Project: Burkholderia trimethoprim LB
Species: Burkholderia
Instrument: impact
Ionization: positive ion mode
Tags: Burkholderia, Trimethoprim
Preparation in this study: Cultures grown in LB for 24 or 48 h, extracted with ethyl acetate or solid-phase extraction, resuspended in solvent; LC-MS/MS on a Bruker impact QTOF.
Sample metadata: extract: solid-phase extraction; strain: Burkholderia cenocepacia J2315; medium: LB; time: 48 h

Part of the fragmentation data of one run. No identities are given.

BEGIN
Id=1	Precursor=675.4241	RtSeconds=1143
[119.085,3%]
[675.422,100%]
END

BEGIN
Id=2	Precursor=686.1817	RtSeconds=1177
[73.047,35%]
[207.032,41%]
[223.064,100%]
[224.065,15%]
[225.044,39%]
[267.000,29%]
[281.051,90%]
[282.051,20%]
[285.009,22%]
[297.083,22%]
[299.062,55%]
[341.019,17%]
[355.071,70%]
[356.071,22%]
[359.030,13%]
[371.102,62%]
[372.102,18%]
[686.182,22%]
END

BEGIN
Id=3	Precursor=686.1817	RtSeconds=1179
[73.047,37%]
[207.032,44%]
[223.063,100%]
[224.065,18%]
[225.043,36%]
[266.999,32%]
[281.051,91%]
[282.051,22%]
[285.010,19%]
[297.082,25%]
[299.062,51%]
[300.063,12%]
[341.017,17%]
[355.070,69%]
[356.071,24%]
[371.101,55%]
[372.102,19%]
[686.181,24%]
END

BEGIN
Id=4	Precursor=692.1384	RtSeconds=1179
[223.064,7%]
[224.064,6%]
[225.062,11%]
[357.070,10%]
[692.136,100%]
END

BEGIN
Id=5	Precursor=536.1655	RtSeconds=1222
[73.046,39%]
[147.066,58%]
[149.044,41%]
[167.055,10%]
[207.033,10%]
[221.084,14%]
[281.051,100%]
[282.052,25%]
[283.049,11%]
[299.062,71%]
[300.062,14%]
[326.966,15%]
[344.978,11%]
[415.037,9%]
[503.107,26%]
[504.108,9%]
[519.138,16%]
[536.165,12%]
END

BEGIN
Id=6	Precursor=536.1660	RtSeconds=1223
[73.047,31%]
[147.066,55%]
[148.066,8%]
[149.045,40%]
[207.032,8%]
[221.084,15%]
[225.044,9%]
[281.051,100%]
[282.051,23%]
[283.049,9%]
[299.062,61%]
[300.062,14%]
[326.968,14%]
[344.978,9%]
[503.106,26%]
[504.107,13%]
[519.138,14%]
[536.164,13%]
END
